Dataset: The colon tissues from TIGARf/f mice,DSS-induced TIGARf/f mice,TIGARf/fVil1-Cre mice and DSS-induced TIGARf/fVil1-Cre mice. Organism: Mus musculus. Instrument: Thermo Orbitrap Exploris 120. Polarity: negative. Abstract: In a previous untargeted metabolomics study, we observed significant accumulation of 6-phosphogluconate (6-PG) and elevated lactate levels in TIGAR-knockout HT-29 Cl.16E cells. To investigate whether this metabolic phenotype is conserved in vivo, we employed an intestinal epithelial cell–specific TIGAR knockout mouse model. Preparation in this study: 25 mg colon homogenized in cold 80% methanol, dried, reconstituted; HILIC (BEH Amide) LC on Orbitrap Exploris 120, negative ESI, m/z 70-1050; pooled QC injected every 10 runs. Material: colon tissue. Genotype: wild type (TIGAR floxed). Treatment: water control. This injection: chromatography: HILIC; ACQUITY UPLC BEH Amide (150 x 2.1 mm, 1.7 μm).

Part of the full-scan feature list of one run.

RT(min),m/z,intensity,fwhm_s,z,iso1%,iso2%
5.61,1038.783,1.6e5,2,-,-,-
5.61,944.803,1.3e5,2,-,-,-
5.61,508.885,1.1e5,3,-,-,-
5.61,202.079,7.9e5,4,-,-,-
5.61,882.765,2.6e5,3,1,31,65
5.61,408.911,2.6e5,3,-,-,-
5.61,552.896,2.4e5,2,-,-,-
5.61,203.087,1.8e5,3,-,-,-
5.61,240.952,1.7e5,2,-,-,-
5.61,604.865,1.5e5,3,-,-,-
5.61,634.900,1.2e5,3,-,-,-
5.62,159.965,6.8e5,6,-,-,-
5.62,93.021,2.3e5,6,-,-,-
5.62,187.001,2.0e5,2,-,-,-
5.62,810.882,1.7e5,4,-,-,-
5.62,768.814,1.6e5,5,-,-,-
5.63,516.951,5.0e5,5,1,15,24
5.63,614.928,4.2e5,4,1,22,34
5.63,712.905,2.6e5,4,-,-,-
5.63,494.959,1.4e5,6,-,-,-
5.63,163.061,1.3e5,2,-,-,-
5.63,418.974,8.9e5,3,1,12,16
5.63,670.837,1.6e5,5,-,-,-
5.63,439.317,1.5e5,3,-,-,-
5.64,142.020,6.5e5,14,-,-,-
5.64,495.380,3.5e5,6,1,34,-
5.64,598.954,2.0e5,3,1,14,23
5.64,467.349,2.0e5,4,-,-,-
5.64,696.931,1.3e5,3,-,-,-
5.64,223.020,9.3e5,8,1,7,-
5.64,500.977,2.0e5,4,-,-,-
5.64,323.044,1.2e5,4,-,-,-
5.64,268.130,1.2e5,2,-,-,-
5.65,403.000,4.1e5,7,1,11,-
5.65,127.001,2.2e5,14,-,-,-
5.65,197.093,1.8e5,3,-,-,-
5.65,242.103,1.3e5,3,-,-,-
5.65,202.072,2.4e5,3,-,-,-
5.65,426.161,1.4e5,3,1,26,-
5.65,366.140,1.2e5,3,-,-,-
5.65,980.711,1.2e5,3,1,64,26
5.66,129.019,2.2e5,2,-,-,-
5.66,249.150,2.2e5,6,1,18,-
5.66,298.130,1.2e5,3,-,-,-
5.66,83.025,2.5e5,8,-,-,-
5.66,204.078,1.3e5,6,-,-,-
5.66,125.024,1.2e5,4,-,-,-
5.67,119.017,9.8e5,4,-,-,-
5.67,278.088,9.1e5,4,-,-,-
5.67,244.083,4.8e5,4,1,12,-
5.67,498.355,4.1e5,5,1,29,7
5.67,99.009,2.6e5,4,-,-,-
5.67,154.051,1.8e5,4,-,-,-
5.67,184.062,1.7e5,4,-,-,-
5.67,209.155,1.2e5,10,-,-,-
5.67,101.024,7.5e5,6,1,5,-
5.67,140.035,3.1e5,4,-,-,-
5.67,129.019,2.6e5,2,-,-,-
5.67,470.323,2.3e5,5,1,28,-
5.67,71.014,2.2e5,4,-,-,-
5.67,262.093,1.9e5,4,-,-,-
5.67,328.045,1.9e5,2,-,-,-
5.67,113.024,1.7e5,4,-,-,-
5.67,222.030,1.4e5,4,1,20,-
5.67,188.020,1.3e5,10,-,-,-
5.68,75.009,4.1e5,4,-,-,-
5.68,442.291,1.3e5,5,-,-,-
5.68,111.020,1.9e5,7,-,-,-
5.68,196.994,1.9e5,7,-,-,-
5.69,102.020,8.0e5,2,-,-,-
5.69,88.004,3.3e5,3,-,-,-
5.69,170.007,1.7e5,4,-,-,-
5.69,174.002,1.2e5,6,-,-,-
5.69,112.986,8.9e5,8,1,3,-
5.69,158.939,3.1e5,22,-,-,-
5.69,186.997,2.0e5,2,-,-,-
5.70,116.072,2.5e5,6,-,-,-
5.70,162.940,2.9e5,7,-,-,-
5.70,172.958,2.1e5,7,-,-,-
5.70,154.947,2.0e5,8,-,-,-
5.71,143.991,6.7e5,5,1,3,-
5.71,120.032,3.6e5,3,-,-,-
5.71,582.980,1.1e5,7,-,-,-
5.72,116.973,1.7e5,7,-,-,-
5.72,116.929,1.6e5,6,-,-,-
5.72,143.021,1.3e5,16,-,-,-
5.73,305.023,8.8e5,7,1,10,-
5.73,143.991,6.5e5,2,-,-,-
5.74,166.029,3.5e5,2,-,-,-
5.74,387.026,3.8e5,5,1,12,-
5.74,96.020,2.8e5,10,-,-,-
5.74,485.003,1.3e5,7,1,17,-
5.74,119.947,1.3e5,5,-,-,-
5.74,381.009,1.2e5,7,-,-,-
5.74,469.029,1.2e5,4,-,-,-
5.75,341.083,2.8e5,6,1,12,-
5.76,224.959,3.0e5,1,-,-,-
5.76,144.030,2.2e5,4,-,-,-
5.76,398.123,2.1e5,4,-,-,-
5.76,370.016,1.6e5,1,-,-,-
5.76,221.984,1.5e5,2,-,-,-
5.76,229.008,1.4e5,1,-,-,-
5.76,210.981,2.6e5,1,-,-,-
5.76,450.984,1.2e5,1,-,-,-
5.76,425.123,1.2e5,2,-,-,-
5.77,403.102,4.3e5,3,-,-,-
5.77,120.032,4.1e5,5,-,-,-
5.77,580.971,3.6e5,3,-,-,-
5.77,185.022,3.4e5,2,-,-,-
5.77,433.974,3.1e5,3,-,-,-
5.77,460.143,1.8e5,3,-,-,-
5.77,831.000,1.7e5,2,-,-,-
5.77,596.945,1.6e5,3,-,-,-
5.77,727.968,1.6e5,1,-,-,-
5.77,487.142,1.5e5,3,-,-,-
5.77,100.004,1.2e5,10,-,-,-
5.77,281.996,3.0e5,3,-,-,-
5.77,411.993,1.9e5,2,-,-,-
5.77,918.059,1.8e5,2,-,-,-
5.77,82.030,1.3e5,3,-,-,-
5.77,364.091,1.1e5,2,-,-,-
5.78,202.079,8.9e5,3,-,-,-
5.78,771.063,6.0e5,1,1,23,28
5.78,749.080,5.8e5,1,1,23,25
5.78,624.066,5.3e5,1,1,14,27
5.78,896.077,3.3e5,1,1,23,33
5.78,225.088,2.5e5,4,-,-,-
5.78,121.030,2.4e5,2,-,-,-
5.78,662.022,1.7e5,2,-,-,-
5.78,106.981,1.7e5,2,-,-,-
5.78,934.033,1.5e5,2,-,-,-
5.78,81.953,1.4e5,3,-,-,-
5.78,80.965,1.3e5,2,-,-,-
5.78,137.987,1.2e5,2,-,-,-
5.78,560.986,1.1e5,3,-,-,-
5.78,374.036,7.5e5,1,-,-,-
5.78,537.007,4.9e5,2,1,10,26
5.78,396.018,4.8e5,2,-,-,-
5.78,125.004,4.4e5,2,-,-,-
5.78,646.048,3.9e5,2,-,-,-
5.78,793.044,3.6e5,2,-,-,-
5.78,134.895,3.4e5,2,-,-,-
5.78,874.095,3.3e5,1,1,36,-
5.78,787.037,2.4e5,1,-,-,-
5.78,809.018,2.3e5,2,1,29,48
5.78,203.087,2.1e5,3,-,-,-
5.78,165.019,2.0e5,2,-,-,-
5.78,1021.092,1.8e5,1,1,41,-
5.78,684.003,1.7e5,2,-,-,-
5.78,194.906,1.5e5,3,-,-,-
5.78,94.981,1.3e5,11,-,-,-
5.78,912.051,1.2e5,1,-,-,-
5.78,648.044,1.2e5,1,-,-,-
5.79,146.046,5.9e5,1,-,-,-
5.79,114.056,5.3e5,1,1,8,-
5.79,543.015,5.1e5,3,-,-,-
5.79,558.989,4.7e5,3,-,-,-
5.79,387.107,2.8e5,3,-,-,-
5.79,288.974,2.3e5,3,-,-,-
5.79,641.090,2.1e5,271,-,-,-
5.79,122.976,2.0e5,2,-,-,-
5.79,668.030,1.8e5,2,-,-,-
5.79,332.077,1.7e5,3,-,-,-
5.79,815.027,1.3e5,2,-,-,-
5.79,418.000,6.3e5,3,1,13,16
5.79,93.021,2.2e5,8,-,-,-
5.79,116.035,1.8e5,1,-,-,-
5.79,705.985,1.5e5,3,-,-,-
5.79,564.997,3.0e5,3,-,-,-
5.79,116.929,2.7e5,13,-,-,-
5.79,515.977,1.7e5,3,-,-,-
5.79,500.004,1.4e5,1,-,-,-
5.79,353.007,1.3e5,3,-,-,-
5.79,852.982,1.2e5,3,-,-,-
5.80,435.010,1.9e5,2,-,-,-
5.80,450.984,1.5e5,1,-,-,-
5.80,231.023,1.2e5,1,-,-,-
5.80,597.980,1.2e5,1,-,-,-
5.80,89.024,8.9e5,9,-,-,-
5.80,114.056,6.7e5,2,1,7,-
5.80,167.878,2.7e5,24,-,-,-
5.80,224.959,2.1e5,2,-,-,-
5.80,370.016,2.1e5,2,-,-,-
5.80,288.014,1.5e5,2,-,-,-
5.80,517.013,1.1e5,1,-,-,-
5.81,341.083,2.1e5,3,-,-,-
5.81,470.323,1.4e5,5,1,28,-
5.81,452.019,1.3e5,2,-,-,-
5.81,139.026,9.7e5,2,1,4,-
5.81,325.089,2.7e5,5,1,14,-
5.81,221.031,2.5e5,3,-,-,-
5.81,96.020,2.5e5,3,-,-,-
5.82,143.991,5.5e5,2,-,-,-
5.83,169.878,2.1e5,24,-,-,-
5.83,213.013,5.0e5,2,1,6,-
5.83,210.038,2.4e5,2,-,-,-
5.83,127.001,2.2e5,3,-,-,-
5.85,119.017,3.3e5,2,-,-,-
5.85,162.940,1.7e5,12,-,-,-
5.85,143.991,7.2e5,2,-,-,-
